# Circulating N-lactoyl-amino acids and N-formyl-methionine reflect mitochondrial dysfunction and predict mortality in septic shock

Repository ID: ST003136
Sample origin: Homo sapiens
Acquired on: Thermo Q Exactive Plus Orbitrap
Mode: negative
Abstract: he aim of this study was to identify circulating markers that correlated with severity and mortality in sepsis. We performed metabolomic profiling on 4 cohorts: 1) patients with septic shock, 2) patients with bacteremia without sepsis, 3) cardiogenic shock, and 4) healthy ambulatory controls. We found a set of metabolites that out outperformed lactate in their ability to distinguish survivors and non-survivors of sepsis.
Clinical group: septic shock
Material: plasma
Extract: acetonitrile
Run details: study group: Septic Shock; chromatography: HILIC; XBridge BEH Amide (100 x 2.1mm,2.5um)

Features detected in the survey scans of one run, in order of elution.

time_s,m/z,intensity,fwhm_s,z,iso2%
151,145.051,7.9e5,10,-,-
151,469.227,5.0e5,10,-,-
151,181.051,3.0e5,21,-,-
151,657.332,2.3e5,7,1,-
151,175.985,1.9e5,9,-,-
151,84.009,1.9e5,65,-,-
151,510.253,1.2e5,7,-,-
151,153.019,1.1e5,17,-,-
151,85.066,8.8e4,22,-,-
151,210.063,8.7e4,5,-,-
151,427.180,7.6e4,5,-,-
151,201.077,7.4e4,16,-,-
151,167.108,7.0e4,18,-,-
151,283.118,6.2e4,6,-,-
152,236.093,9.7e5,11,1,-
152,280.029,6.7e5,9,1,-
152,256.629,5.2e5,7,2,-
152,90.019,5.1e5,5,-,-
152,341.170,4.6e5,9,2,-
152,192.067,3.9e5,12,1,-
152,344.157,3.4e5,12,2,-
152,476.278,2.9e5,21,1,-
152,227.067,2.3e5,9,-,-
152,71.050,2.0e5,32,-,-
152,169.123,1.9e5,23,-,-
152,147.030,1.9e5,12,-,-
152,143.071,1.8e5,12,-,-
152,145.087,1.4e5,10,-,-
152,141.019,1.3e5,9,-,-
152,253.615,1.3e5,10,-,-
152,230.108,1.1e5,7,-,-
152,125.072,1.1e5,9,-,-
152,200.986,1.1e5,12,-,-
152,268.029,1.1e5,11,-,-
152,178.002,1.1e5,5,-,-
152,195.114,1.0e5,12,-,-
152,147.066,9.9e4,11,-,-
152,343.140,7.8e4,20,-,-
152,185.013,7.8e4,7,-,-
152,493.224,7.7e4,17,-,-
152,337.039,7.3e4,12,-,-
152,195.139,7.3e4,17,-,-
152,159.030,7.1e4,7,-,-
152,395.208,6.2e4,5,-,-
152,162.056,6.0e4,21,-,-
152,126.020,5.0e4,35,-,-
152,297.171,4.7e4,12,-,-
154,175.098,8.2e5,9,-,-
154,76.970,7.3e5,11,-,-
154,213.086,6.5e5,7,2,-
154,259.028,4.2e5,12,1,-
154,183.103,4.1e5,9,-,-
154,295.112,4.1e5,11,-,-
154,303.171,4.0e5,10,-,-
154,281.249,3.6e5,11,1,-
154,181.087,3.5e5,10,-,-
154,117.929,3.1e5,17,-,-
154,143.083,3.0e5,9,-,-
154,229.081,2.5e5,11,-,-
154,232.980,2.4e5,11,-,-
154,181.009,2.2e5,16,-,-
154,357.183,2.2e5,9,2,-
154,97.030,2.1e5,11,-,-
154,452.279,2.0e5,15,-,-
154,166.039,1.7e5,9,-,-
154,327.154,1.6e5,10,2,-
154,285.207,1.6e5,15,-,-
154,106.059,1.4e5,13,-,-
154,191.002,1.4e5,13,-,-
154,268.112,1.3e5,10,-,-
154,283.191,1.2e5,16,-,-
154,225.077,1.2e5,13,-,-
154,108.022,1.2e5,16,-,-
154,184.000,1.2e5,7,-,-
154,222.110,1.1e5,9,-,-
154,116.035,1.1e5,16,-,-
154,234.110,1.1e5,7,-,-
154,370.154,9.3e4,6,-,-
154,245.103,9.2e4,13,-,-
154,297.614,9.1e4,10,-,-
154,275.104,9.0e4,11,-,-
154,187.098,8.8e4,23,-,-
154,274.112,8.4e4,9,-,-
154,237.062,8.1e4,16,-,-
154,128.010,7.4e4,12,-,-
154,197.994,7.3e4,7,-,-
154,100.988,7.1e4,13,-,-
154,186.114,7.1e4,9,-,-
154,96.960,6.9e4,7,-,-
154,291.171,6.8e4,12,-,-
154,279.614,6.6e4,12,-,-
154,122.036,6.4e4,6,-,-
154,326.146,6.2e4,9,-,-
154,135.012,6.1e4,9,-,-
154,198.992,5.9e4,15,-,-
154,96.985,5.8e4,11,-,-
154,467.211,5.5e4,6,-,-
154,191.075,5.3e4,7,-,-
155,296.617,9.5e5,10,2,-
155,253.108,8.2e5,7,2,-
155,389.091,7.6e5,12,1,-
155,235.117,7.4e5,7,2,-
155,157.087,6.4e5,10,-,-
155,283.264,6.3e5,11,1,-
155,202.109,5.9e5,12,-,-
155,349.167,5.4e5,11,2,-
155,154.947,4.6e5,11,-,-
155,218.031,4.2e5,15,-,-
155,265.108,3.7e5,10,-,-
155,176.984,3.6e5,12,-,-
155,139.007,3.5e5,13,-,-
155,173.957,3.5e5,11,-,-
155,511.218,3.4e5,13,1,-
155,528.149,3.1e5,11,1,-
155,95.980,3.1e5,11,-,-
155,88.004,3.0e5,11,-,-
155,316.632,2.8e5,11,2,-
155,232.925,2.3e5,7,-,-
155,263.078,2.2e5,11,2,-
155,280.622,2.1e5,9,2,-
155,143.035,2.1e5,15,-,-
155,96.978,2.0e5,11,-,-
155,174.955,2.0e5,11,-,-
155,493.281,2.0e5,10,1,-
155,185.118,2.0e5,10,-,-
155,179.038,1.9e5,41,-,-
155,265.144,1.7e5,10,-,-
155,193.035,1.7e5,12,-,-
155,283.109,1.6e5,15,-,-
155,254.961,1.5e5,10,-,-
155,152.072,1.5e5,28,-,-
155,167.035,1.5e5,21,-,-
155,169.087,1.4e5,10,-,-
155,341.124,1.4e5,11,-,-
155,214.094,1.3e5,9,-,-
155,134.973,1.2e5,15,-,-
155,72.156,1.2e5,10,-,-
155,286.604,1.2e5,11,-,-
155,122.976,1.2e5,25,-,-
155,120.017,1.2e5,11,-,-
155,79.957,1.2e5,10,-,-
155,201.113,1.2e5,15,-,-
155,469.171,1.1e5,12,-,-
155,246.981,1.1e5,15,-,-
155,470.230,1.1e5,10,-,-
155,156.001,1.0e5,13,-,-
155,263.131,9.6e4,10,-,-
155,268.638,9.6e4,5,-,-
155,289.135,9.5e4,9,-,-
155,314.928,9.2e4,6,-,-
155,594.246,9.2e4,11,-,-
155,188.939,8.9e4,22,-,-
155,187.061,8.9e4,16,-,-
155,236.971,8.8e4,20,-,-
155,425.291,8.8e4,11,-,-
155,195.066,8.6e4,10,-,-
155,309.207,8.2e4,16,-,-
155,223.098,8.0e4,23,-,-
155,180.067,8.0e4,10,-,-
155,202.055,7.8e4,10,-,-
155,269.140,7.8e4,11,-,-
155,319.191,7.7e4,12,-,-
155,275.120,7.6e4,7,-,-
155,190.051,7.3e4,11,-,-
155,214.072,7.2e4,13,-,-
155,135.945,7.1e4,10,-,-
155,483.296,7.0e4,13,-,-
155,112.015,6.9e4,9,-,-
155,335.152,6.7e4,7,-,-
155,295.609,6.5e4,12,-,-
155,208.061,6.4e4,17,-,-
155,138.020,6.3e4,22,-,-
155,220.945,5.9e4,22,-,-
155,503.322,5.9e4,18,-,-
155,182.028,5.6e4,9,-,-
155,355.249,5.2e4,11,-,-
155,230.013,5.1e4,10,-,-
156,446.291,7.1e5,13,1,-
156,287.087,6.4e5,10,2,-
156,196.994,5.9e5,11,-,-
156,209.046,5.7e5,13,1,-
156,600.228,5.5e5,16,1,-
156,507.223,4.8e5,12,1,-
156,127.999,3.5e5,13,-,-
156,315.136,3.3e5,9,2,-
156,336.160,3.1e5,12,2,-
156,99.007,3.0e5,16,-,-
156,301.156,2.9e5,15,-,-
156,293.176,2.9e5,16,1,-
156,315.042,2.3e5,18,-,-
156,157.051,2.3e5,15,-,-
156,315.625,2.2e5,10,-,-
156,230.049,1.8e5,11,-,-
156,499.292,1.8e5,12,-,-
156,199.098,1.6e5,13,-,-
156,171.066,1.6e5,15,-,-
156,247.544,1.6e5,9,-,-
156,262.620,1.5e5,13,-,-
156,625.360,1.5e5,11,-,-
156,170.082,1.4e5,13,-,-
156,398.154,1.4e5,12,-,-
156,185.046,1.4e5,11,-,-
156,343.149,1.3e5,13,-,-
156,342.141,1.3e5,9,-,-
156,182.032,1.2e5,12,-,-
156,317.124,1.1e5,12,-,-
156,301.120,1.1e5,11,-,-
156,497.276,1.1e5,12,-,-
156,261.104,1.1e5,11,-,-
156,198.966,1.1e5,13,-,-
156,161.082,1.0e5,17,-,-
156,445.227,9.9e4,15,-,-
156,186.077,9.8e4,17,-,-
156,164.978,9.5e4,22,-,-
156,505.033,9.5e4,11,-,-
156,270.942,9.4e4,15,-,-
156,358.173,9.0e4,10,-,-
156,351.165,9.0e4,10,-,-
156,179.071,8.6e4,11,-,-
156,118.051,8.5e4,7,-,-
156,223.020,8.5e4,11,-,-
156,123.045,8.4e4,18,-,-
156,197.093,8.2e4,17,-,-
156,127.076,8.1e4,18,-,-
156,668.406,7.8e4,7,-,-
156,636.300,7.5e4,15,-,-
156,179.035,7.5e4,15,-,-
156,427.197,6.8e4,11,-,-
156,299.611,6.7e4,9,-,-
156,114.056,6.2e4,25,-,-
156,525.253,6.1e4,11,-,-
156,148.044,5.5e4,6,-,-
156,221.083,5.5e4,7,-,-
156,343.167,5.4e4,11,-,-
156,213.078,5.1e4,16,-,-
157,166.051,2.9e5,12,-,-
157,245.093,2.7e5,11,-,-
157,158.950,2.5e5,12,-,-
157,115.944,2.0e5,11,-,-
157,263.628,1.8e5,7,2,-
157,166.984,1.6e5,13,-,-
157,173.082,1.4e5,13,-,-
157,295.613,1.4e5,10,-,-
157,189.113,1.4e5,11,-,-
157,275.612,1.3e5,10,-,-
157,301.102,1.2e5,10,-,-
157,214.145,1.2e5,12,-,-
157,102.020,1.1e5,17,-,-
157,203.129,1.1e5,16,-,-
157,289.156,1.1e5,10,-,-
157,227.093,1.1e5,13,-,-
157,280.079,1.0e5,6,-,-
157,387.657,1.0e5,7,-,-
157,199.007,1.0e5,15,-,-
157,185.082,1.0e5,12,-,-
157,356.175,9.8e4,12,-,-
157,241.615,9.2e4,13,-,-
157,173.045,8.3e4,21,-,-
157,162.023,7.9e4,9,-,-
157,616.202,7.9e4,18,-,-
157,439.161,6.9e4,12,-,-
157,529.205,6.8e4,13,-,-
157,429.213,6.4e4,10,-,-
157,77.970,4.8e4,7,-,-
158,73.030,6.9e5,103,-,-
158,131.035,5.6e5,15,-,-
158,118.041,4.2e5,13,-,-
158,498.177,3.9e5,17,1,-
158,216.034,3.8e5,10,-,-
158,177.040,3.4e5,16,-,-
158,112.004,3.0e5,12,-,-
158,180.034,1.9e5,12,-,-
158,159.066,1.2e5,15,-,-
158,323.019,1.2e5,13,-,-
158,89.043,8.5e4,9,-,-
158,219.124,7.5e4,10,-,-
158,161.056,7.4e4,15,-,-
158,144.067,6.4e4,26,-,-
158,203.112,5.8e4,11,-,-
158,215.092,4.9e4,16,-,-
160,117.051,2.6e5,6,-,-
160,318.102,2.0e5,14,-,-
160,136.052,2.0e5,15,-,-
160,204.971,1.6e5,23,-,-
160,125.900,1.2e5,23,-,-
160,198.065,1.0e5,11,-,-
160,154.062,9.6e4,12,-,-
160,183.061,9.6e4,12,-,-
160,100.986,9.1e4,45,-,-
160,261.088,8.6e4,12,-,-
160,105.019,8.2e4,12,-,-
160,194.068,7.8e4,6,-,-
160,579.249,5.5e4,10,-,-
160,530.310,5.3e4,12,-,-
161,210.044,4.5e5,10,-,-
161,399.166,4.2e5,20,1,-
161,137.036,1.9e5,11,-,-
161,99.045,1.5e5,31,-,-
161,185.068,1.0e5,11,-,-
161,165.078,9.4e4,7,-,-
161,164.002,9.1e4,25,-,-
161,144.111,7.4e4,21,-,-
161,116.063,5.3e4,12,-,-
161,239.023,3.9e4,5,-,-
161,173.004,3.7e4,9,-,-
162,269.151,4.8e5,21,1,-
162,140.047,4.5e5,11,-,-
162,265.056,7.0e4,11,-,-
162,108.030,4.9e4,9,-,-
162,214.955,4.2e4,19,-,-
162,274.976,3.9e4,12,-,-
163,213.017,8.7e5,10,1,37
163,85.005,7.9e5,32,-,-
163,219.037,3.2e5,10,-,-
163,172.022,1.9e5,24,-,-
163,98.967,1.0e5,11,-,-
163,221.035,1.0e5,10,-,-
163,148.983,6.5e4,24,-,-
163,268.067,4.9e4,10,-,-
163,168.981,3.8e4,11,-,-
165,125.036,3.4e5,12,-,-
165,117.052,2.7e5,12,-,-
165,96.970,2.4e5,11,-,-
165,317.099,8.4e4,11,-,-
165,204.051,5.8e4,16,-,-
165,166.027,5.8e4,16,-,-
165,233.104,5.3e4,12,-,-
165,170.991,3.8e4,15,-,-
165,348.104,3.6e4,10,-,-
166,203.042,1.4e5,11,-,-
166,221.999,1.2e5,19,-,-
166,190.994,1.2e5,26,-,-
166,117.013,1.0e5,24,-,-
166,218.989,8.9e4,16,-,-
166,258.992,6.5e4,14,-,-
166,381.156,6.4e4,25,-,-
166,228.028,5.9e4,16,-,-
166,345.094,4.3e4,11,-,-
167,257.078,7.7e5,12,1,-
167,161.046,7.2e5,15,1,-
167,133.051,7.0e5,25,-,-
167,221.067,5.7e5,15,1,-
167,200.017,4.3e5,16,-,-
167,145.025,4.2e5,18,-,-
167,197.022,3.9e5,10,-,-
167,197.007,3.5e5,16,1,-
167,128.035,2.3e5,26,-,-
167,167.066,2.3e5,15,-,-
167,227.087,2.1e5,16,-,-
167,73.041,1.7e5,15,-,-
167,203.027,1.5e5,16,-,-
167,199.019,1.4e5,10,-,-
167,205.035,1.2e5,11,-,-
167,194.004,9.4e4,25,-,-
167,125.024,8.7e4,27,-,-
167,363.076,5.3e4,12,-,-
167,153.042,4.3e4,9,-,-
167,403.111,4.0e4,9,-,-
167,129.030,3.7e4,18,-,-
167,368.208,3.7e4,11,-,-
168,165.092,3.9e5,23,1,-
168,229.002,1.1e5,23,-,-
168,224.041,5.9e4,7,-,-
168,151.993,5.3e4,23,-,-
168,249.062,5.1e4,11,-,-
168,210.088,5.0e4,10,-,-
168,260.064,4.6e4,16,-,-
168,212.981,4.5e4,15,-,-
168,211.055,4.2e4,6,-,-
168,339.081,3.5e4,5,-,-
170,143.108,6.7e5,21,-,-
170,320.074,2.3e5,10,-,-
170,127.001,2.1e5,29,-,-
170,196.048,1.3e5,13,-,-
170,199.038,8.2e4,14,-,-
170,117.099,6.4e4,22,-,-
170,156.012,6.2e4,41,-,-
170,223.082,3.4e4,11,-,-
170,103.957,3.3e4,20,-,-
171,125.900,7.9e4,23,-,-
171,163.061,7.4e4,13,-,-
171,138.023,5.7e4,9,-,-
171,147.977,4.0e4,18,-,-
172,117.052,2.3e5,20,-,-
172,144.967,7.3e4,16,-,-
172,230.064,6.5e4,14,-,-
172,436.136,5.7e4,8,-,-
172,117.041,5.4e4,16,-,-
172,159.077,5.2e4,11,-,-
172,261.074,4.6e4,18,-,-
172,151.996,4.6e4,19,-,-
172,245.231,3.8e4,9,-,-
173,117.059,2.3e5,25,-,-
173,142.051,2.0e5,30,-,-
173,155.071,1.5e5,29,-,-
173,117.098,1.1e5,20,-,-
173,349.242,5.2e4,17,-,-
173,101.981,3.3e4,19,-,-
175,99.009,1.0e6,24,1,-
175,169.012,2.6e5,22,-,-
